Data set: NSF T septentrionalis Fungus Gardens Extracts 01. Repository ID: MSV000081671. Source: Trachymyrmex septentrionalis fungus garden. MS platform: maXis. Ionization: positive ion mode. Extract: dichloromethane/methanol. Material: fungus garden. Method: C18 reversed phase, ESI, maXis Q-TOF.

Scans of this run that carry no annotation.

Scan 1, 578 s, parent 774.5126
mz_array: [774.5109, 184.0738, 714.4930, 334.1648, 772.4970, 715.4965, 601.5148, 185.0763, 662.3884, 335.1684, 771.4919, 352.1709, 293.1027, 613.4928, 295.1131, 439.3616, 758.5671, 593.2895, 306.1709, 663.4011, 696.5036, 621.4175, 339.1430, 718.4902, 270.1591, 636.4843, 693.9877, 533.2632, 654.4563, 603.3661, 495.4055, 279.1364, 594.2842, 602.5148, 759.5710, 592.2513]
intensity_array: [100, 45, 15, 11, 7, 7, 7, 5, 4, 4, 4, 3, 3, 3, 3, 3, 3, 3, 3, 3, 3, 3, 3, 3, 3, 2, 2, 2, 2, 2, 2, 2, 2, 2, 2, 2]

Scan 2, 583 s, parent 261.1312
mz_array: [261.1304, 218.1079, 184.0991, 259.1171, 215.1081, 247.0961, 205.1226]
intensity_array: [100, 17, 11, 10, 10, 6, 6]

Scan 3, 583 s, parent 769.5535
mz_array: [334.1645, 352.1768, 184.0715, 288.1603, 316.1546, 306.1693, 421.2540, 712.4725, 767.5544, 332.1444, 430.2950, 626.5192, 317.1612, 335.1835, 337.2755, 270.1467, 394.1958, 335.2219, 706.5698, 304.1615, 426.2444, 507.3928, 605.4055, 305.1736, 630.2310, 350.1541, 242.1526, 249.1051, 207.1226, 243.1565, 765.5528, 318.3203, 395.1804, 379.1376, 311.1276, 195.0716]
intensity_array: [100, 49, 43, 28, 26, 18, 15, 14, 13, 12, 11, 11, 10, 10, 9, 9, 9, 8, 8, 8, 8, 7, 7, 7, 7, 6, 6, 6, 6, 6, 6, 6, 6, 6, 6, 6]

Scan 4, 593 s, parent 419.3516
mz_array: [419.3468, 179.0633, 416.3553, 401.3779, 194.0907, 417.3779, 217.1274, 250.1600, 331.1819, 363.2897, 224.1408, 246.1952, 307.9954, 293.1997, 242.1538, 280.1907, 416.3122, 191.1032, 215.9548]
intensity_array: [100, 15, 14, 12, 10, 9, 9, 9, 9, 8, 8, 8, 8, 7, 6, 6, 6, 6, 3]

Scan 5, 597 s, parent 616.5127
mz_array: [566.4825, 568.5043, 616.5060, 599.5166, 541.4572, 193.0845, 263.2419, 329.2819, 196.0640, 221.0878, 601.4756, 597.4968, 195.0686, 249.0863, 507.3086, 187.1153, 581.4895, 281.1036, 335.2650, 177.1326, 193.0467, 239.0504, 600.5325, 507.1918, 336.2570, 529.3071, 614.2816, 225.1505, 308.0760, 414.3496, 241.0692, 286.2565, 204.1184, 261.2116, 246.2233, 287.2466]
intensity_array: [100, 76, 66, 63, 52, 51, 43, 41, 40, 40, 36, 36, 36, 36, 36, 35, 35, 34, 34, 32, 31, 31, 31, 31, 29, 28, 28, 27, 27, 27, 27, 27, 27, 27, 26, 26]

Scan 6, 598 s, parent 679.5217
mz_array: [391.2599, 563.5026, 521.3910, 279.1326, 677.3722, 392.2642, 335.2022, 564.5053, 409.2718, 595.4693, 679.5256, 465.3375, 522.3932, 677.4838, 386.2982, 483.3583, 597.4693, 336.1976, 385.3106, 239.2406, 621.4108, 484.3425, 280.1531, 397.3606, 307.2010, 325.2767, 237.2169, 349.2768, 349.3176, 363.2581, 378.2947, 677.6603, 397.3397, 578.5211, 596.4583, 251.1389]
intensity_array: [100, 76, 49, 45, 39, 30, 30, 29, 28, 28, 27, 26, 19, 16, 15, 15, 14, 13, 13, 13, 12, 11, 11, 11, 10, 10, 10, 10, 10, 9, 9, 9, 9, 9, 9, 9]

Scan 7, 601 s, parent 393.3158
mz_array: [393.3181, 268.1846, 269.1907, 391.3547, 309.2195, 239.1435, 297.2256, 227.1414, 226.1326, 323.2384, 253.1622, 228.1485, 240.1463, 268.7686, 201.1288, 255.1818, 199.9644, 281.1905, 267.1792, 174.1048, 227.0424, 279.2274, 241.1612, 265.2126, 199.1086, 239.1864, 295.2051, 285.2766, 215.1491, 243.1874, 189.1630, 207.1190, 375.2978, 180.1071, 284.2016, 200.1087]
intensity_array: [100, 98, 86, 81, 55, 53, 49, 48, 45, 45, 40, 39, 39, 32, 31, 31, 29, 29, 29, 29, 28, 26, 25, 24, 24, 23, 22, 22, 21, 20, 19, 19, 18, 18, 17, 16]

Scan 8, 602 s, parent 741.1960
mz_array: [603.5359, 299.0624, 359.0284, 551.5010, 552.5125, 341.0188, 415.0355, 604.5297, 360.0264, 281.0501, 344.9735, 194.9977, 544.5005, 346.9760, 239.0901, 276.2736, 225.0406, 553.5051, 606.2736, 301.0633, 599.4924, 598.4866, 299.2537, 350.1251, 720.5261, 300.0614, 342.0325, 513.0167, 270.0698, 355.0704, 399.1620, 215.1131, 187.1462, 201.0832, 401.9938, 400.1815]
intensity_array: [100, 47, 40, 28, 25, 21, 21, 20, 19, 16, 15, 14, 14, 14, 13, 13, 13, 13, 13, 12, 10, 10, 10, 9, 9, 9, 8, 8, 8, 7, 7, 7, 7, 7, 7, 7]

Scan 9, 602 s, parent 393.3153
mz_array: [268.1793, 391.3540, 393.3113, 227.1475, 323.2384, 373.3487, 181.1233, 237.1805, 265.2111, 297.2277, 267.1697, 354.3739, 251.2053, 209.1544, 195.1344, 209.1358, 225.0621, 310.3158, 263.1791, 249.0973, 259.2413, 307.2618, 305.2311, 198.1395, 239.1450, 285.2117, 202.1290, 201.1290, 211.1502, 269.1846, 324.2623, 228.1408, 224.1717, 239.1902, 321.2809, 253.1585]
intensity_array: [100, 56, 55, 54, 48, 47, 46, 46, 45, 42, 34, 31, 31, 30, 28, 23, 21, 21, 20, 19, 19, 19, 19, 18, 18, 18, 17, 16, 16, 16, 15, 13, 12, 12, 12, 11]

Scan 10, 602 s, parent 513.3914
mz_array: [235.0958, 236.0994, 237.1540, 513.3904, 481.3576, 396.4233, 176.1252, 183.1205, 229.0841, 226.1273, 229.1200, 451.3103, 256.1616, 238.1544, 305.2303, 209.1477, 243.1795, 175.0754, 219.1328, 225.1262, 195.0603, 217.2013, 301.1406, 210.8241, 191.1403, 455.3741, 232.2120, 258.1493, 426.1373, 237.0701, 307.0786, 510.4176, 510.5124, 425.3452, 492.3891, 374.2796]
intensity_array: [100, 16, 10, 8, 6, 3, 3, 3, 3, 3, 3, 3, 3, 3, 3, 2, 2, 2, 2, 2, 2, 2, 2, 2, 2, 2, 2, 2, 2, 2, 2, 2, 2, 2, 1, 1]

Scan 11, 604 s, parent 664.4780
mz_array: [664.4813, 552.3516, 662.4966, 351.2971, 369.3146, 440.2309, 563.4982, 352.2885, 380.2070, 324.1403, 492.3314, 251.2356, 438.2475, 511.3523, 493.3355, 550.3649, 553.3546, 353.2979, 549.4869, 334.1997, 604.4633, 278.1387, 388.3289, 383.3275, 387.3287, 239.2365, 395.2461, 390.2579, 411.3525, 366.3155, 371.3074, 293.1986, 564.5226, 348.3292, 466.2447, 260.1303]
intensity_array: [100, 99, 54, 28, 27, 27, 25, 22, 14, 13, 11, 11, 10, 9, 9, 9, 8, 8, 8, 7, 7, 7, 7, 7, 7, 7, 7, 7, 6, 6, 6, 6, 6, 6, 6, 6]

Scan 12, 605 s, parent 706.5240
mz_array: [706.5234, 594.4005, 595.4055, 482.2776, 563.4979, 436.2683, 483.2748, 589.5251, 564.5042, 306.1412, 464.2591, 596.4063, 389.2713, 411.3223, 412.3279, 576.3891, 325.1525, 353.1402, 550.4167, 260.1388, 703.4998, 288.1222, 239.2511, 352.1365, 430.3515, 275.2042, 337.2059, 370.1500, 282.2762, 345.2143, 174.1311, 390.2556, 339.1050, 303.1495, 334.1234, 606.2681]
intensity_array: [100, 64, 25, 25, 21, 12, 10, 8, 8, 8, 7, 7, 6, 5, 5, 5, 5, 5, 5, 5, 5, 5, 4, 4, 4, 4, 4, 4, 4, 4, 4, 4, 3, 3, 3, 3]

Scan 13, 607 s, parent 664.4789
mz_array: [664.4792, 552.3544, 662.4915, 553.3508, 351.3034, 365.3177, 492.3302, 563.4976, 380.2080, 436.2737, 369.3095, 352.2826, 564.5084, 440.2284, 333.2867, 334.2160, 510.3427, 276.2370, 448.3430, 496.2927, 565.5123, 554.3561, 661.4567, 411.3529, 288.1243, 216.1332, 383.3282, 662.6216, 362.1908, 661.5383, 334.1106, 388.3216, 437.2780, 550.3594, 229.0009, 338.1671]
intensity_array: [100, 59, 22, 18, 15, 12, 12, 10, 9, 9, 9, 9, 9, 8, 7, 7, 7, 7, 6, 6, 6, 5, 5, 5, 5, 5, 5, 4, 4, 4, 4, 4, 4, 4, 4, 4]

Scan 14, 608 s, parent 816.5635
mz_array: [816.5609, 283.1160, 814.5397, 184.0787, 362.1555, 756.5347, 535.2873, 294.1747, 281.1027, 813.5583, 293.1714, 704.4370, 754.5132, 265.1104, 363.1688, 323.1097, 757.5529, 550.4925, 284.1200, 419.2165, 391.2780, 238.1274, 435.2469, 199.1561, 815.0337, 298.1469, 600.5057, 492.1054, 599.4993, 380.1695, 360.1434, 247.0942, 202.0597, 291.1825, 442.2196, 316.1461]
intensity_array: [100, 22, 18, 10, 9, 9, 6, 5, 5, 4, 4, 4, 4, 4, 4, 3, 3, 3, 3, 3, 3, 3, 3, 3, 3, 2, 2, 2, 2, 2, 2, 2, 2, 2, 2, 2]

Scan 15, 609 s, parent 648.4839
mz_array: [286.1457, 378.2305, 177.0871, 309.2015, 287.1508, 406.2203, 245.1152, 193.1161, 304.1529, 305.1546, 350.1625, 322.1684, 332.2219, 407.2260, 337.2356, 265.1768, 313.2685, 281.1383, 549.4781, 217.1096, 397.2992, 178.0905, 258.1498, 190.1213, 434.2942, 490.3377, 645.6143, 536.3893, 226.1234, 283.1909, 417.2833, 277.1628, 231.2087, 367.1575, 235.1301, 266.1799]
intensity_array: [100, 60, 39, 34, 29, 29, 26, 25, 22, 22, 22, 22, 19, 16, 15, 14, 14, 13, 13, 12, 12, 12, 10, 10, 10, 10, 9, 9, 9, 9, 9, 9, 9, 9, 9, 8]

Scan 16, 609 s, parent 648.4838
mz_array: [378.2283, 286.1437, 304.1542, 406.2191, 190.1220, 245.1169, 360.2224, 648.4817, 379.2264, 322.1653, 287.1572, 258.1481, 226.1237, 337.2316, 337.2028, 217.1106, 338.2342, 193.1212, 309.2011, 549.4855, 323.1697, 350.1624, 536.3669, 407.2267, 305.1603, 178.0832, 388.2819, 325.2930, 380.2322, 219.2161, 332.2133, 177.0907, 188.1062, 232.0922, 194.1242, 244.1471]
intensity_array: [100, 78, 46, 45, 38, 37, 29, 28, 26, 20, 19, 18, 18, 15, 12, 12, 11, 11, 10, 10, 10, 9, 9, 9, 8, 8, 8, 8, 8, 8, 7, 7, 7, 7, 7, 7]

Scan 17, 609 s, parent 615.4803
mz_array: [177.0882, 193.1199, 337.2361, 223.0624, 612.5445, 194.1208, 195.0636, 469.3472, 241.0684, 497.3819, 191.1046, 222.0481, 201.1696, 178.1062, 197.0816, 470.3532, 239.1793, 224.0653, 377.0382, 210.1562, 404.0281, 299.2422, 310.2077, 377.3263, 179.0986, 355.2502, 515.3968, 239.2370, 265.1862, 540.2471, 309.1984, 242.2054, 179.0326, 249.1559, 433.3042, 179.1472]
intensity_array: [100, 97, 57, 40, 36, 30, 29, 26, 22, 19, 18, 16, 15, 15, 15, 15, 15, 14, 14, 14, 14, 13, 13, 13, 13, 13, 13, 12, 12, 12, 12, 12, 11, 11, 11, 11]

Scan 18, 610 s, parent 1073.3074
mz_array: [355.0706, 371.1011, 429.0873, 359.0281, 299.0626, 356.0720, 357.0707, 372.1016, 430.0905, 431.0874, 445.1212, 341.0184, 281.0536, 223.0653, 373.0851, 285.0092, 360.0271, 361.0247, 415.0353, 446.1236, 300.0606, 239.0942, 297.0820, 225.0440, 503.1040, 301.0628, 447.1105, 298.0858, 221.0866, 375.0807, 416.0380, 224.0662, 282.0541, 432.0804, 286.0065, 504.1153]
intensity_array: [100, 49, 43, 36, 31, 30, 21, 21, 20, 17, 15, 14, 11, 11, 9, 9, 8, 8, 8, 8, 7, 6, 6, 5, 5, 5, 5, 4, 4, 4, 3, 3, 3, 3, 3, 3]

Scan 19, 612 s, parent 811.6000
mz_array: [362.1635, 320.1492, 380.1706, 184.0727, 318.1650, 363.1676, 316.1578, 334.1590, 360.1427, 418.2391, 351.1870, 430.2943, 338.1727, 563.5035, 809.6063, 253.2472, 276.1553, 361.1637, 372.2148, 621.4937, 437.2340, 288.1612, 303.1342, 381.1993, 361.1270, 463.2968, 519.3546, 661.2837, 321.1564, 599.5078, 201.1724, 600.5256, 756.5244, 765.5327, 245.2242, 271.1032]
intensity_array: [100, 70, 56, 37, 27, 26, 22, 21, 19, 18, 16, 15, 14, 13, 13, 13, 12, 12, 12, 12, 11, 11, 11, 11, 11, 11, 11, 11, 11, 11, 11, 11, 11, 10, 10, 10]

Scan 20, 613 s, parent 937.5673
mz_array: [659.2724, 937.5648, 660.2748, 935.5531, 591.2557, 920.5576, 917.5388, 919.5673, 918.5559, 571.2573, 434.1819, 592.2692, 593.2673, 915.5391, 595.2881, 538.2549, 916.5291, 625.2656, 921.5594, 933.5468, 899.5298, 572.2599, 641.2631, 679.3206, 935.7144, 599.2435, 642.2713, 615.2866, 486.3561, 600.2481, 606.2734, 661.2929, 607.2558, 582.2368, 609.2596, 934.5453]
intensity_array: [100, 85, 36, 32, 28, 24, 20, 20, 19, 19, 16, 15, 11, 11, 11, 10, 10, 10, 10, 9, 8, 8, 8, 8, 8, 8, 8, 8, 7, 7, 7, 7, 6, 6, 6, 6]

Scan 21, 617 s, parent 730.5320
mz_array: [591.5345, 730.5269, 239.0901, 391.2812, 592.5408, 477.3158, 237.0803, 294.1351, 728.5013, 193.0874, 589.5133, 215.1727, 239.2410, 392.2887, 295.1256, 211.0923, 212.1008, 478.3210, 257.0978, 465.2914, 235.2177, 295.1510, 560.2615, 728.6996, 190.1282, 675.0580, 279.2703, 277.1027, 619.4229, 618.3940, 251.1437, 258.1095, 209.0851, 594.4658, 249.1139, 296.1412]
intensity_array: [100, 60, 36, 35, 32, 30, 26, 24, 17, 13, 10, 9, 8, 8, 8, 7, 7, 7, 7, 7, 7, 7, 7, 6, 6, 6, 6, 6, 6, 5, 5, 5, 5, 5, 5, 5]

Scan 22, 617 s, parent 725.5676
mz_array: [294.1319, 248.1301, 308.1512, 202.1249, 220.1362, 723.5127, 284.1534, 312.1475, 551.4958, 391.2847, 552.5059, 723.5838, 276.1211, 290.1367, 480.3340, 190.1629, 279.8972, 296.1344, 355.0750, 507.3984, 692.6415, 666.5463, 277.1585, 309.1538, 677.6007, 249.1338, 288.1290, 636.5782, 259.1653, 262.1616, 285.2564, 337.1267, 342.2174, 336.1437, 237.0711, 241.1559]
intensity_array: [100, 37, 29, 20, 20, 20, 18, 17, 14, 14, 13, 11, 11, 11, 11, 11, 10, 10, 10, 10, 10, 9, 9, 9, 9, 9, 9, 9, 9, 9, 9, 9, 8, 8, 8, 8]

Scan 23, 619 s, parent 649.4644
mz_array: [649.4634, 647.4462, 537.3366, 213.0741, 538.3381, 589.4356, 304.1531, 535.3276, 167.0686, 195.0622, 425.2148, 478.3179, 350.1567, 214.0763, 549.4882, 477.3207, 423.2098, 590.4495, 647.5251, 365.1924, 536.3215, 190.1303, 646.6325, 539.3351, 259.1604, 295.2904, 364.2070, 245.1162, 429.3294, 537.2269, 197.0682, 646.4902, 318.1798, 231.0832, 416.2998, 647.6175]
intensity_array: [100, 30, 26, 17, 11, 7, 5, 4, 4, 4, 3, 3, 3, 3, 3, 3, 3, 3, 3, 3, 2, 2, 2, 2, 2, 2, 2, 2, 2, 2, 2, 2, 2, 2, 2, 2]

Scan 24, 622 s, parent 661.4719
mz_array: [661.4660, 563.4974, 564.5068, 477.3145, 351.3010, 297.2035, 352.2823, 369.3068, 549.3454, 209.1394, 659.5237, 309.2353, 237.2167, 369.3334, 419.2285, 252.2357, 189.1251, 437.2799, 215.1862, 243.1283, 177.1643, 609.4099, 290.2047, 306.1535, 219.2153, 365.3090, 181.1207, 279.2264, 419.2789, 431.3121, 177.0840, 628.5225, 297.1567, 633.3702, 658.4978, 190.1413]
intensity_array: [100, 86, 39, 35, 28, 25, 23, 22, 20, 17, 17, 15, 15, 14, 14, 14, 13, 13, 13, 13, 13, 13, 13, 12, 12, 12, 11, 11, 11, 11, 11, 11, 11, 11, 11, 10]

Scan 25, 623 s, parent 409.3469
mz_array: [368.3852, 369.3909, 409.3482, 229.1957, 175.1465, 189.1734, 181.0985, 285.2492, 312.2427, 224.0706, 221.9782, 302.0352, 243.1403, 404.1667, 384.3583, 241.1614, 394.3087, 351.3010, 271.2699, 325.2531, 209.0467, 223.0745, 195.1156]
intensity_array: [100, 35, 33, 18, 15, 15, 14, 14, 14, 14, 13, 12, 11, 11, 10, 10, 10, 9, 9, 8, 7, 7, 5]

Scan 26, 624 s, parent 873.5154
mz_array: [873.5217, 871.5847, 813.4963, 871.6467, 593.2724, 309.2861, 563.4989, 814.4939, 841.5106, 842.5045, 838.4559, 367.1430, 663.6252, 870.5914, 564.5110, 601.5266, 680.3703, 772.5050, 221.1136, 271.1156, 599.1985, 413.2513, 853.6456, 255.0130, 427.2660, 475.2930, 598.4708, 749.5815, 205.1196, 198.0962, 540.4705, 595.3196, 621.4214, 697.6356, 363.2580, 602.5137]
intensity_array: [100, 11, 9, 7, 7, 5, 5, 4, 4, 4, 4, 4, 3, 3, 3, 3, 3, 3, 3, 3, 3, 3, 3, 3, 3, 3, 3, 3, 3, 3, 3, 3, 3, 3, 3, 3]

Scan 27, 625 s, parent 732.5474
mz_array: [591.5319, 592.5385, 195.0016, 729.5740, 173.1326, 327.2350, 593.5308, 255.2193, 730.5238, 328.2403, 497.3823, 317.1914, 695.5215, 273.2032, 347.2147, 244.1758, 229.1499, 264.2407, 353.1681, 348.1588, 473.3604, 593.3834, 322.3114, 308.2941, 446.2833, 311.2271, 272.1797, 407.3003, 383.2368, 256.2036, 446.2425, 244.2215, 267.2735, 279.2667, 637.4629, 573.4803]
intensity_array: [100, 49, 24, 17, 15, 13, 11, 10, 10, 9, 9, 9, 9, 8, 7, 7, 7, 7, 7, 7, 7, 6, 6, 6, 6, 6, 6, 6, 6, 6, 6, 6, 6, 6, 6, 6]

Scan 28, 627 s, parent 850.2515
mz_array: [355.0703, 356.0703, 359.0284, 299.0620, 371.1013, 429.0889, 808.0011, 357.0671, 285.0090, 341.0186, 223.0648, 281.0515, 373.0793, 430.0901, 225.0409, 360.0291, 300.0639, 415.0371, 297.0814, 431.0870, 372.1029, 342.0178, 267.0015, 445.1179, 361.0252, 224.0629, 239.0958, 809.0062, 358.0691, 301.0599, 226.0432, 503.1023, 303.0161, 374.0907, 417.0317, 705.5038]
intensity_array: [100, 34, 33, 28, 21, 19, 17, 17, 16, 16, 15, 13, 10, 9, 9, 9, 7, 7, 7, 7, 6, 5, 5, 5, 4, 4, 4, 4, 4, 3, 3, 3, 3, 3, 2, 2]

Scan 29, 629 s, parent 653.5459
mz_array: [264.1225, 262.1092, 220.0965, 265.1268, 282.1322, 280.1219, 192.1387, 544.3630, 190.1224, 236.1314, 263.1075, 545.3624, 216.1036, 635.5807, 225.0709, 218.1159, 634.5799, 432.2340, 238.1429, 278.2493, 650.4509, 217.1134, 440.3641, 279.2558, 370.2576, 182.1297, 408.3162, 370.2299, 546.3936, 383.3271, 234.1052, 185.1405, 190.0925, 234.1197, 305.2908, 366.3336]
intensity_array: [100, 53, 27, 21, 20, 16, 14, 14, 12, 10, 6, 5, 5, 4, 4, 4, 4, 3, 3, 3, 2, 2, 2, 2, 2, 2, 2, 2, 2, 2, 2, 2, 2, 2, 2, 2]

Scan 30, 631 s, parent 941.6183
mz_array: [941.6157, 337.1242, 434.1759, 663.2070, 578.5240, 339.2950, 939.5342, 938.7332, 313.2773, 217.1042, 919.5537, 387.2779, 939.6583, 490.2452, 314.2761, 591.2304, 904.5605, 361.1920, 664.2456, 340.2933, 937.6644, 884.6414, 564.3313, 370.1767, 360.2153, 436.1783, 685.3667, 416.1714, 285.2567, 363.1049, 397.1551, 719.4429, 206.1183, 625.5220, 812.5153, 646.2354]
intensity_array: [100, 15, 14, 13, 12, 11, 10, 9, 9, 8, 7, 6, 6, 6, 5, 5, 5, 5, 5, 5, 5, 5, 4, 4, 4, 4, 4, 4, 4, 4, 4, 4, 4, 4, 4, 4]

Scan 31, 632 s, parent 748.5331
mz_array: [748.5344, 688.5140, 666.5283, 689.5112, 554.4182, 184.0739, 667.5311, 604.5423, 311.2611, 563.5029, 745.4718, 745.5433, 734.5295, 371.2835, 553.5172, 519.3889, 744.5268, 312.1378, 603.4194, 733.5428, 475.3122, 320.1445, 359.0316, 746.5021, 284.1496, 195.0172, 277.1140, 310.1577, 363.1906, 575.4587, 412.2209, 528.4202, 415.0316, 603.5334, 646.5167, 195.0017]
intensity_array: [100, 50, 38, 19, 19, 17, 10, 10, 8, 8, 8, 7, 6, 6, 6, 6, 6, 6, 6, 6, 6, 6, 6, 6, 5, 5, 5, 5, 5, 5, 5, 5, 5, 5, 4, 4]

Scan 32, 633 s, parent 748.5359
mz_array: [748.5345, 688.5125, 689.5143, 666.5330, 554.4005, 194.9998, 746.5225, 184.0734, 744.5385, 745.5114, 746.7410, 563.5042, 637.4270, 316.1160, 312.1541, 552.5007, 566.5543, 201.1318, 354.2847, 381.0787, 551.4982, 556.4291, 341.3033, 668.5339, 409.2775, 592.4986, 745.6475, 285.0142, 575.4982, 391.3308, 694.5853, 686.5170, 182.0820, 266.2014, 246.1476, 424.2714]
intensity_array: [100, 49, 21, 21, 13, 12, 12, 10, 9, 8, 8, 8, 7, 7, 7, 7, 6, 6, 6, 6, 6, 5, 5, 5, 5, 5, 5, 5, 5, 5, 5, 5, 5, 5, 5, 5]

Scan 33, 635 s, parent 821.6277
mz_array: [345.2135, 389.2065, 435.2903, 260.2346, 547.4017, 565.4153, 478.3015, 519.3410, 343.1975, 762.6127, 305.1635, 819.6113, 323.1514, 346.2103, 436.3103, 538.3555, 567.4300, 575.4034, 649.4884, 274.0429, 548.4116, 310.1296, 243.2127, 477.2924, 407.2205, 650.4720, 554.0358, 352.2178, 485.3130, 295.1707, 575.5016, 593.2822, 649.5437, 350.7138, 240.1963, 520.3393]
intensity_array: [100, 73, 56, 54, 50, 50, 46, 43, 42, 37, 36, 36, 35, 34, 34, 32, 32, 31, 30, 29, 28, 26, 24, 24, 23, 23, 23, 22, 22, 21, 21, 21, 21, 21, 20, 20]

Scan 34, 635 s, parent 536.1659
mz_array: [299.0618, 281.0532, 300.0618, 344.9799, 225.0412, 415.0333, 301.0617, 282.2823, 326.9676, 283.0415, 345.9746, 342.0160, 221.0834, 359.0274, 417.0411, 416.0349, 533.4784, 343.0144, 239.0960, 229.0109, 327.9645, 282.0467, 341.0158, 233.1150, 474.4726, 346.9714, 534.5115, 297.0750, 241.0926, 405.1921, 278.2498, 285.0425, 346.9986, 355.0840, 307.1015, 355.0569]
intensity_array: [100, 52, 40, 37, 30, 29, 26, 20, 18, 13, 13, 13, 11, 11, 11, 10, 9, 9, 8, 8, 8, 7, 7, 6, 6, 6, 6, 6, 6, 5, 5, 5, 5, 5, 5, 5]

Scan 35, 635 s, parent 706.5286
mz_array: [706.5234, 177.0878, 594.3950, 265.1771, 563.4990, 337.2372, 589.5143, 550.4216, 590.5228, 551.4163, 703.5107, 476.3383, 704.9567, 282.2845, 354.2609, 251.2365, 412.3190, 266.1801, 342.0180, 353.2729, 482.2817, 483.2698, 595.4095, 339.2920, 497.3953, 704.5162, 703.5698, 297.2519, 237.1329, 178.0965, 462.2823, 474.3262, 440.2802, 605.5564, 193.1163, 604.4490]
intensity_array: [100, 57, 55, 41, 23, 19, 19, 18, 18, 16, 15, 14, 13, 12, 12, 12, 12, 11, 11, 10, 10, 10, 10, 9, 9, 8, 8, 8, 8, 8, 8, 7, 7, 7, 7, 7]

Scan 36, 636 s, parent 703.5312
mz_array: [265.1785, 337.2339, 177.0880, 193.1185, 425.3197, 589.5080, 561.4844, 563.5013, 266.1794, 338.2334, 285.0122, 701.5663, 299.0587, 439.2911, 603.5334, 492.3318, 550.4240, 209.1501, 240.1951, 247.1938, 590.5165, 703.5384, 449.1981, 431.2734, 604.5321, 311.2717, 482.2936, 499.3893, 520.3344, 179.1004, 602.4386, 562.4808, 193.1421, 237.2214, 296.2128, 548.3936]
intensity_array: [100, 97, 74, 44, 42, 29, 24, 21, 21, 20, 18, 12, 11, 11, 11, 11, 11, 10, 9, 9, 9, 9, 9, 8, 8, 8, 8, 8, 8, 8, 8, 8, 8, 7, 7, 7]

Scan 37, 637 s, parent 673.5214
mz_array: [177.0900, 337.2348, 265.1793, 193.1184, 497.3825, 425.3224, 338.2398, 577.5151, 673.5263, 671.5002, 353.2676, 194.1211, 266.1731, 670.6807, 178.0972, 281.2022, 363.1684, 547.3908, 246.1460, 215.1108, 263.2283, 670.5202, 652.6124, 498.4016, 323.2309, 630.3820, 670.5880, 653.5607, 332.2542, 426.3072, 409.2891, 395.2917, 209.1534, 275.1996, 211.2052, 537.4329]
intensity_array: [100, 89, 59, 31, 28, 24, 20, 12, 9, 8, 8, 7, 7, 7, 6, 5, 5, 5, 5, 5, 5, 5, 5, 5, 4, 4, 4, 4, 4, 4, 4, 4, 4, 4, 4, 4]

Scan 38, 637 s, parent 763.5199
mz_array: [763.5291, 761.5170, 621.4824, 599.5029, 622.4881, 719.4525, 600.5099, 618.5433, 720.4646, 649.3959, 575.5119, 427.3664, 278.1432, 760.6558, 760.5153, 245.1488, 198.9799, 359.2909, 721.4724, 759.5927, 207.0641, 685.4227, 439.2276, 625.4959, 439.3465, 357.0547, 219.1354, 308.2745, 650.5085, 703.5393, 235.1472, 323.1218, 397.2422, 699.5432, 209.2153, 218.1046]
intensity_array: [100, 63, 62, 49, 47, 14, 12, 11, 11, 11, 9, 9, 9, 8, 7, 7, 7, 7, 7, 7, 7, 7, 6, 6, 6, 6, 6, 6, 6, 6, 6, 6, 6, 6, 6, 6]

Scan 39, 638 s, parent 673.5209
mz_array: [337.2341, 177.0886, 193.1202, 265.1783, 425.3214, 497.3863, 338.2351, 577.5217, 353.2672, 178.0897, 194.1228, 575.5006, 498.3795, 499.3936, 266.1813, 671.4921, 576.5056, 355.2427, 426.3340, 670.6050, 670.5051, 615.4506, 231.1146, 223.1419, 177.1291, 209.1467, 671.6327, 177.1540, 557.3725, 635.5769, 382.2957, 191.1024, 261.2184, 265.2411, 573.4745, 263.2363]
intensity_array: [100, 83, 43, 40, 18, 15, 12, 11, 11, 9, 8, 7, 6, 6, 6, 5, 5, 5, 4, 4, 4, 4, 4, 3, 3, 3, 3, 3, 3, 3, 3, 3, 3, 3, 3, 3]

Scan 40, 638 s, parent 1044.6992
mz_array: [1044.6985, 1042.6620, 984.6669, 985.6691, 1042.7006, 506.2611, 396.1831, 386.1914, 450.2110, 1042.7437, 300.0763, 344.0128, 414.1892, 409.2285, 432.2106, 451.2094, 469.2442, 1041.6627, 1042.6099, 445.2638, 845.5388, 236.1790, 271.1264, 301.0572, 321.2759, 443.1345, 507.2723, 703.4902, 411.3711, 440.2320, 373.0989, 624.3597, 1041.8938, 545.3337, 429.0925, 404.2078]
intensity_array: [100, 7, 7, 6, 5, 5, 5, 4, 4, 4, 3, 3, 3, 3, 3, 3, 3, 3, 3, 3, 3, 3, 3, 3, 3, 3, 3, 3, 2, 2, 2, 2, 2, 2, 2, 2]
